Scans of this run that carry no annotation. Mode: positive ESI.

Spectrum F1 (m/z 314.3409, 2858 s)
peak_mz | Rel. Int.
296.3514 | 999

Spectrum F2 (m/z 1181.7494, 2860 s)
peak_mz | Rel. Int.
503.4101 | 423
563.4708 | 426
570.5873 | 353
708.4167 | 351
789.7675 | 313
805.6963 | 470
819.7155 | 448
874.9330 | 593
883.7877 | 391
894.8662 | 462
969.7085 | 325
1047.9834 | 295
1074.7756 | 450
1121.8566 | 999
1132.0686 | 322
1135.9760 | 346
1149.8605 | 324
1164.1631 | 289

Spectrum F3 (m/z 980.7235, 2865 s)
peak_mz | Rel. Int.
227.2008 | 972
255.2320 | 389
283.2636 | 999
309.2794 | 52

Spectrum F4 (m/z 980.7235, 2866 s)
peak_mz | Rel. Int.
227.1760 | 442
255.2323 | 268
283.2700 | 999
309.2729 | 88
543.4720 | 36
962.7058 | 33
963.8500 | 138

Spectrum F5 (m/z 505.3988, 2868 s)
peak_mz | Rel. Int.
151.0911 | 52
281.1904 | 122
297.2733 | 74
310.3521 | 62
405.4749 | 70
407.4227 | 124
413.2981 | 54
443.4426 | 58
445.5123 | 70
447.4701 | 192
449.5332 | 72
461.4836 | 59
463.4854 | 96
469.5452 | 74
473.7978 | 77
487.5408 | 999
488.5699 | 82
496.8694 | 58

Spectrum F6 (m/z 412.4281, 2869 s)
peak_mz | Rel. Int.
167.2157 | 63
241.1824 | 32
301.1723 | 230
325.2420 | 34
338.3992 | 116
352.3826 | 69
353.3608 | 32
359.4155 | 87
367.3808 | 49
370.3624 | 51
377.4663 | 544
394.4306 | 999
395.3963 | 676

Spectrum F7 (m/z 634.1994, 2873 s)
peak_mz | Rel. Int.
335.3271 | 53
451.0103 | 119
503.5443 | 45
531.7989 | 66
532.5139 | 154
571.6370 | 51
573.5177 | 78
574.5005 | 82
575.5853 | 56
577.6254 | 41
578.6588 | 63
597.6924 | 60
599.5798 | 52
602.5703 | 39
615.7843 | 301
616.6784 | 607
617.5131 | 999
624.9564 | 39

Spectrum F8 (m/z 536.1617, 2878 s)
peak_mz | Rel. Int.
149.0453 | 478
167.0558 | 145
221.0847 | 102
223.0640 | 98
225.0431 | 34
239.0953 | 68
281.0518 | 543
299.0625 | 999
326.9665 | 39
341.0188 | 78
344.9772 | 195
359.0293 | 151
415.0375 | 402

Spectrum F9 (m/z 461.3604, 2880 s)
peak_mz | Rel. Int.
83.1184 | 55
85.1003 | 283
99.1274 | 375
141.1693 | 645
149.1362 | 51
155.0946 | 472
166.9785 | 44
287.9969 | 52
289.1616 | 999
303.1519 | 614
307.1803 | 501
321.2467 | 512
443.4788 | 108

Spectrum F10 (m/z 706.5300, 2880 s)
peak_mz | Rel. Int.
184.0735 | 999
185.0771 | 254
186.0779 | 105

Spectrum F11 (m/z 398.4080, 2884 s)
peak_mz | Rel. Int.
109.1018 | 64
123.9052 | 55
127.0761 | 153
196.8161 | 56
213.0549 | 60
335.3480 | 53
343.8694 | 54
359.2736 | 53
368.3902 | 172
370.4049 | 999
371.0228 | 46
380.3895 | 697

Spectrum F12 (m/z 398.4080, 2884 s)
peak_mz | Rel. Int.
127.1368 | 54
199.1238 | 50
269.1405 | 32
299.1610 | 354
328.4073 | 46
339.3727 | 59
354.3701 | 42
362.8624 | 47
368.4491 | 85
380.4474 | 999
381.4408 | 306

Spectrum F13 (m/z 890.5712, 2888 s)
peak_mz | Rel. Int.
267.2296 | 62
623.6108 | 249
624.6228 | 999
803.6941 | 31
805.6503 | 59
818.7374 | 65
830.9313 | 32
831.6886 | 57
858.6978 | 575
872.6927 | 114
873.7218 | 37

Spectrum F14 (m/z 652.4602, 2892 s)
peak_mz | Rel. Int.
146.9818 | 146
528.4753 | 999
652.4675 | 381

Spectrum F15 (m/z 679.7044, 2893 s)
peak_mz | Rel. Int.
184.0734 | 999
185.0771 | 178
340.3578 | 281

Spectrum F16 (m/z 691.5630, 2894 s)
peak_mz | Rel. Int.
184.0735 | 999
185.0771 | 271
186.0778 | 123

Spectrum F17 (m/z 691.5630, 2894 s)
peak_mz | Rel. Int.
184.0321 | 999
185.0030 | 342
185.9971 | 141
567.5615 | 31
673.6495 | 215

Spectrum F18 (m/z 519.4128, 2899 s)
peak_mz | Rel. Int.
151.1121 | 37
277.3136 | 39
297.1985 | 36
319.3780 | 42
333.2615 | 42
337.3681 | 40
419.4947 | 43
459.8620 | 53
463.3676 | 36
473.7015 | 49
474.8062 | 58
475.7084 | 68
483.6682 | 73
500.5059 | 32
501.5254 | 999
502.5883 | 65

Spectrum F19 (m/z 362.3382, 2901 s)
peak_mz | Rel. Int.
109.1233 | 75
123.0685 | 110
137.0179 | 71
142.1823 | 66
165.2005 | 70
207.1432 | 147
232.2017 | 134
236.2916 | 64
253.2069 | 101
264.2501 | 65
270.2953 | 74
286.2596 | 70
302.1386 | 169
304.3246 | 96
307.1961 | 510
327.2024 | 115
344.3405 | 860
345.2442 | 999

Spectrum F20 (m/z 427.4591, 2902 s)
peak_mz | Rel. Int.
111.0024 | 56
129.0816 | 115
185.1374 | 566
203.1562 | 163
269.1885 | 976
287.2877 | 235
296.3528 | 35
297.2193 | 233
309.2915 | 46
315.2350 | 999
339.2867 | 60
352.4174 | 43
367.4211 | 42
369.4472 | 52
381.4058 | 49
409.3825 | 353
410.4066 | 127
427.4617 | 382

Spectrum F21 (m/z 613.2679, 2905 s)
peak_mz | Rel. Int.
239.2051 | 126
269.2152 | 50
327.3198 | 999
339.9830 | 70
355.1164 | 39
356.0905 | 92
357.1059 | 96
358.1179 | 109
595.6433 | 176
596.3490 | 317

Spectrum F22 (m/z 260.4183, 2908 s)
peak_mz | Rel. Int.
97.0645 | 994
102.9667 | 966
108.0129 | 762
119.0861 | 882
123.0800 | 821
145.1871 | 700
158.8323 | 696
188.1216 | 711
197.1155 | 666
215.1059 | 699
245.1978 | 999

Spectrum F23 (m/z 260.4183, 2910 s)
peak_mz | Rel. Int.
55.0050 | 70
98.9148 | 67
147.1041 | 94
149.0805 | 146
169.1089 | 83
178.1964 | 157
183.2352 | 141
185.0860 | 309
188.2415 | 90
197.1144 | 118
200.8522 | 124
215.1130 | 78
217.2190 | 150
218.1990 | 138
225.1056 | 224
229.1893 | 57
243.1607 | 999
243.9636 | 132

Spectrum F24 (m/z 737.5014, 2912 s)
peak_mz | Rel. Int.
125.0010 | 35
171.1379 | 65
184.0736 | 999
185.0771 | 152
311.2916 | 40
596.4772 | 171

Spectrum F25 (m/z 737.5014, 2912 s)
peak_mz | Rel. Int.
183.9716 | 114
311.3539 | 42
595.5842 | 55
596.5714 | 999
677.5996 | 56
678.6317 | 65
718.8713 | 31
719.7463 | 71

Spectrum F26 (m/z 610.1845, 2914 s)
peak_mz | Rel. Int.
149.0452 | 172
167.0557 | 53
221.0847 | 245
239.0953 | 168
281.0518 | 119
285.0103 | 278
299.0624 | 218
344.9774 | 49
355.0708 | 999
400.9856 | 101
415.0375 | 105
418.9961 | 78

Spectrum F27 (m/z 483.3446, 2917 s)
peak_mz | Rel. Int.
268.2607 | 72
283.2332 | 66
295.3126 | 69
329.2167 | 191
343.1875 | 166
351.2636 | 80
422.4755 | 185
423.4151 | 461
424.6504 | 99
425.3875 | 131
427.3836 | 80
439.5190 | 80
447.3995 | 166
448.4386 | 84
464.5098 | 377
465.4015 | 999
466.4640 | 657
474.8660 | 121

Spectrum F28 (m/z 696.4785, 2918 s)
peak_mz | Rel. Int.
221.1537 | 335
222.1575 | 176
311.2921 | 105
363.1724 | 595
364.1765 | 399
419.2320 | 200
420.2393 | 296
480.2388 | 125
481.2463 | 98
527.2572 | 384
528.2593 | 999
536.2996 | 269
537.3101 | 146
583.3199 | 118
584.3218 | 929
592.3640 | 234
640.3832 | 289
648.4233 | 230

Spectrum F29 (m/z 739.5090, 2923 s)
peak_mz | Rel. Int.
125.0004 | 32
146.9817 | 67
155.0107 | 47
162.9566 | 32
184.0735 | 999
185.0771 | 137
556.4429 | 32
608.6693 | 76

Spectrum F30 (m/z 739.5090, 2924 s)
peak_mz | Rel. Int.
184.1232 | 235
185.1380 | 51
556.5590 | 110
590.9255 | 34
597.6343 | 33
598.6173 | 238
608.7883 | 130
624.5151 | 81
641.6737 | 65
663.5129 | 61
679.5507 | 481
680.5327 | 999
681.4801 | 116
683.6404 | 35
704.5792 | 33
721.5864 | 199
722.4801 | 47
730.8817 | 37

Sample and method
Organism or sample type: Homo sapiens
Acquired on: LTQ Orbitrap Velos
Study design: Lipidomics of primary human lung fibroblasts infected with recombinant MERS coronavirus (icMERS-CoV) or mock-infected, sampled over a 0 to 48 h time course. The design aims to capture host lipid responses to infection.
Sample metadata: treatment: mock infection (control); time: 24 h; method: lipidomics LC-MS/MS, HSST3 column, positive mode; material: primary lung fibroblasts
Data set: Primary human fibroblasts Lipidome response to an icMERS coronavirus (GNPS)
